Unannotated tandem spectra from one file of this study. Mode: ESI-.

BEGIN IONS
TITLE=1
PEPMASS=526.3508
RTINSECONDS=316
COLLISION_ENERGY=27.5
466.330 999
98.335 663
END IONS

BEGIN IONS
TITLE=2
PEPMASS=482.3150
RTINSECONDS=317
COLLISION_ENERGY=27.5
285.271 999
284.268 533
283.264 506
482.316 191
196.038 110
END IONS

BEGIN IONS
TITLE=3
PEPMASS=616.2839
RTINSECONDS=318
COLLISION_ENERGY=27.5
283.264 999
480.308 467
END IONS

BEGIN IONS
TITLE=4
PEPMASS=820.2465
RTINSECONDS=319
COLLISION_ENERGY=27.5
112.985 999
98.335 703
END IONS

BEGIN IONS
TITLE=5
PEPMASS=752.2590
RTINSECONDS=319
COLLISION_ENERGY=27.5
112.986 999
69.165 788
283.264 763
END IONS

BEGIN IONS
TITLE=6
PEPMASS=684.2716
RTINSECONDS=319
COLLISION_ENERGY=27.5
283.264 999
68.910 726
480.309 657
98.335 530
END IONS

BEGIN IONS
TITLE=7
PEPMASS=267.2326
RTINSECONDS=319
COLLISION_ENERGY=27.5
267.233 999
69.019 281
END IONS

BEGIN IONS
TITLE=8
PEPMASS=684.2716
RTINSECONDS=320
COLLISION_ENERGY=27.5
283.264 999
480.308 800
112.986 570
END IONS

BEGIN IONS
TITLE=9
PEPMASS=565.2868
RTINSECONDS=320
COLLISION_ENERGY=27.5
283.264 999
61.988 482
101.024 447
END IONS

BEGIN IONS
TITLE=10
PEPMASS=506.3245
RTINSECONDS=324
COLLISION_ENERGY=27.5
309.279 999
69.018 492
END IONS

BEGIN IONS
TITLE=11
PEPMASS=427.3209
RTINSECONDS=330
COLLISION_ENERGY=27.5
427.321 999
68.969 193
98.336 192
END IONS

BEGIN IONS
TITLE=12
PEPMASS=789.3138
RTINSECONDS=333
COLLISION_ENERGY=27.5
129.976 999
61.988 598
END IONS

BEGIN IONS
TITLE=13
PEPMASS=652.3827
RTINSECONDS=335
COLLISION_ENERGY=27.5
101.024 999
69.164 662
END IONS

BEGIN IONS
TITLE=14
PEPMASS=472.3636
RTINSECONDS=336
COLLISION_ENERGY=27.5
283.264 999
68.940 696
END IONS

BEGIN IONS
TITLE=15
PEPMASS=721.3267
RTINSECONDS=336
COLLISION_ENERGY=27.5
61.988 999
129.976 867
98.334 417
END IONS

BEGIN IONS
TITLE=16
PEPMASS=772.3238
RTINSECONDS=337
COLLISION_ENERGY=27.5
112.986 999
180.973 85
68.967 84
END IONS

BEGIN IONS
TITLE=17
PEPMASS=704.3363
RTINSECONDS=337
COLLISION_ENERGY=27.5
112.986 999
98.336 85
180.973 74
END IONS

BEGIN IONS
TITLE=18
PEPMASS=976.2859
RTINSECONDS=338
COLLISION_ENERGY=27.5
112.986 999
248.960 447
98.337 319
END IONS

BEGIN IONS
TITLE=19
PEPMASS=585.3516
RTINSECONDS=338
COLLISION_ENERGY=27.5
61.988 999
98.335 112
69.056 110
END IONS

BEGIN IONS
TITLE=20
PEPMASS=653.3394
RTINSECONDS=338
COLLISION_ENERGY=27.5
61.988 999
129.976 659
END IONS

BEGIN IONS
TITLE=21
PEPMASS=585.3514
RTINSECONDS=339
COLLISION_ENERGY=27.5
61.988 999
69.065 138
END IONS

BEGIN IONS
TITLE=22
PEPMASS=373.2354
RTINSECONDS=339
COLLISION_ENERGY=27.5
305.248 999
END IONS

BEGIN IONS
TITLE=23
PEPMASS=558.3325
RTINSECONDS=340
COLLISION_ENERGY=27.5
283.265 999
98.334 818
END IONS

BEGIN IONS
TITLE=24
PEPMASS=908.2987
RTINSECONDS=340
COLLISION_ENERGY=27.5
112.986 999
248.960 370
68.940 276
68.952 231
180.973 227
END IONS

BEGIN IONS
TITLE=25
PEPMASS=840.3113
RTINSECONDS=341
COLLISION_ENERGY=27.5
112.986 999
248.960 210
69.033 165
180.973 153
END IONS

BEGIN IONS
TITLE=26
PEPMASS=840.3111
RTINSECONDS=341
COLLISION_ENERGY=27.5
112.986 999
248.960 215
180.973 175
69.034 125
END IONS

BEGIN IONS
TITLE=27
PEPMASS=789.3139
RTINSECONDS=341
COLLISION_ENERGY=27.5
129.976 999
61.988 622
69.001 380
END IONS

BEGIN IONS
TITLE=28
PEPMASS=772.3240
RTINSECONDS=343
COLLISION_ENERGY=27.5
112.986 999
180.973 87
END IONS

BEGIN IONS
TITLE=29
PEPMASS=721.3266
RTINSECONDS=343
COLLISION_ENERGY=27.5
61.988 999
129.976 923
69.001 396
END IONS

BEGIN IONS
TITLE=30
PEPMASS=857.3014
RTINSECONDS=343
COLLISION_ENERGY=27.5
129.976 999
61.988 500
END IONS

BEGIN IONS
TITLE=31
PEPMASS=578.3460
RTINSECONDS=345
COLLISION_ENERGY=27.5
115.040 999
98.334 933
END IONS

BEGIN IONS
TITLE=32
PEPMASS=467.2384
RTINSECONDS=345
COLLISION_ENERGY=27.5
331.264 999
112.986 913
399.251 728
END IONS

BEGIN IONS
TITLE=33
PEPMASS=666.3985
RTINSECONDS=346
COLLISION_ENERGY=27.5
115.040 999
109.066 759
END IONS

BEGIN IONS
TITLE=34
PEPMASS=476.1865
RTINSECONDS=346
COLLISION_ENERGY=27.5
99.926 999
115.921 932
END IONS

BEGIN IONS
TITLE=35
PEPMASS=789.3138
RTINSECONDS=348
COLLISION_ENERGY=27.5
129.976 999
61.988 639
98.334 399
END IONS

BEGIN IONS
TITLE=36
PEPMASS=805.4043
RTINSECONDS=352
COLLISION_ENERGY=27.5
323.220 999
112.986 850
255.233 421
END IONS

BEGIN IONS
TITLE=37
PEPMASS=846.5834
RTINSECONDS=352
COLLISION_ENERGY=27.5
68.944 999
98.336 911
323.220 911
255.232 877
END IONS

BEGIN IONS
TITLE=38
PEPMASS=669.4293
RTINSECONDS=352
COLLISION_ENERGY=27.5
323.220 999
255.232 862
END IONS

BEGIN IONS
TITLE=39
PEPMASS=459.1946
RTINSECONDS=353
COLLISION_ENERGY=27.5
112.986 999
255.233 786
323.220 685
68.945 129
END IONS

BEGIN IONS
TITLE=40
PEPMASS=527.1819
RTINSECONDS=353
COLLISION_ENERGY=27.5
112.986 999
323.220 425
255.233 248
69.188 79
END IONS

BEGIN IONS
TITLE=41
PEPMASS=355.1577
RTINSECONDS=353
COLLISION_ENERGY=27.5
355.158 999
116.929 787
99.926 410
115.921 287
343.158 57
69.064 37
END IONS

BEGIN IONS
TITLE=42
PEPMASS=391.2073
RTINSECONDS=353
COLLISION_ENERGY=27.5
255.233 999
112.986 803
323.220 730
68.945 90
68.955 86
END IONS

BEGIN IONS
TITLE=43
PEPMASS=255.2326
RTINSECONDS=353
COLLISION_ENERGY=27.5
255.233 999
69.030 7
END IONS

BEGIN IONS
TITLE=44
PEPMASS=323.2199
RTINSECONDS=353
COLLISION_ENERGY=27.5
255.233 999
323.220 173
119.947 51
69.054 44
END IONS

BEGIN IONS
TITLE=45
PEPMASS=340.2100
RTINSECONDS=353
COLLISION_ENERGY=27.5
61.988 999
340.207 47
69.052 21
END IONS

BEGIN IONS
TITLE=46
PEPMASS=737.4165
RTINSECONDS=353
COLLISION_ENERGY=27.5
323.220 999
255.233 651
112.986 552
98.335 315
END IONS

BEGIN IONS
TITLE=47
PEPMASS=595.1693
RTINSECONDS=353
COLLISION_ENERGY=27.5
112.986 999
323.220 388
98.336 311
END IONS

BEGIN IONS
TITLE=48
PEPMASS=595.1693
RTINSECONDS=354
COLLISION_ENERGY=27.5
112.986 999
323.221 446
END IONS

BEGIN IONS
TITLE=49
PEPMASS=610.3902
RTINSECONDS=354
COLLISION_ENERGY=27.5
355.158 999
68.965 695
END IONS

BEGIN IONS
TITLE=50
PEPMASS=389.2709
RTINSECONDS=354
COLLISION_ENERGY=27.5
68.936 999
END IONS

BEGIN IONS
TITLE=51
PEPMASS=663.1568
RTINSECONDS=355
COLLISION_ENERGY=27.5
112.986 999
68.966 311
323.221 310
END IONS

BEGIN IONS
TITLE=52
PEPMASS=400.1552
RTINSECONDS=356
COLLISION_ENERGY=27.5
115.921 999
99.926 986
355.158 507
332.268 429
116.929 339
END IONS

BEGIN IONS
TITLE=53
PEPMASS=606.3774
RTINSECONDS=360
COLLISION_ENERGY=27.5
143.071 999
283.265 991
68.934 569
129.975 454
END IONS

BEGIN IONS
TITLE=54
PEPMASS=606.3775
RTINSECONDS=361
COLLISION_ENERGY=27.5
98.336 999
143.071 921
END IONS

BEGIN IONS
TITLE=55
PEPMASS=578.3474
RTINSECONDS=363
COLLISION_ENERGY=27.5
61.988 999
69.025 37
69.147 22
END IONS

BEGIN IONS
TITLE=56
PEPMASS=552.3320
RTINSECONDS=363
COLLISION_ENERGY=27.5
68.965 999
END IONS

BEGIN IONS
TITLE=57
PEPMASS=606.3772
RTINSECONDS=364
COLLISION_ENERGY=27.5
61.988 999
143.071 606
END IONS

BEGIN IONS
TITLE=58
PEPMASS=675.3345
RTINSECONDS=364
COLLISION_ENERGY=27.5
115.921 999
158.975 509
69.063 38
69.000 37
68.991 32
END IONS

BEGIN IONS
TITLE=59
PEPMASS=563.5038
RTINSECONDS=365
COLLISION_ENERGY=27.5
281.249 999
69.082 625
END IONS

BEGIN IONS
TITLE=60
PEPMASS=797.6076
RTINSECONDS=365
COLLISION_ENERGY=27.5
277.122 999
68.996 796
END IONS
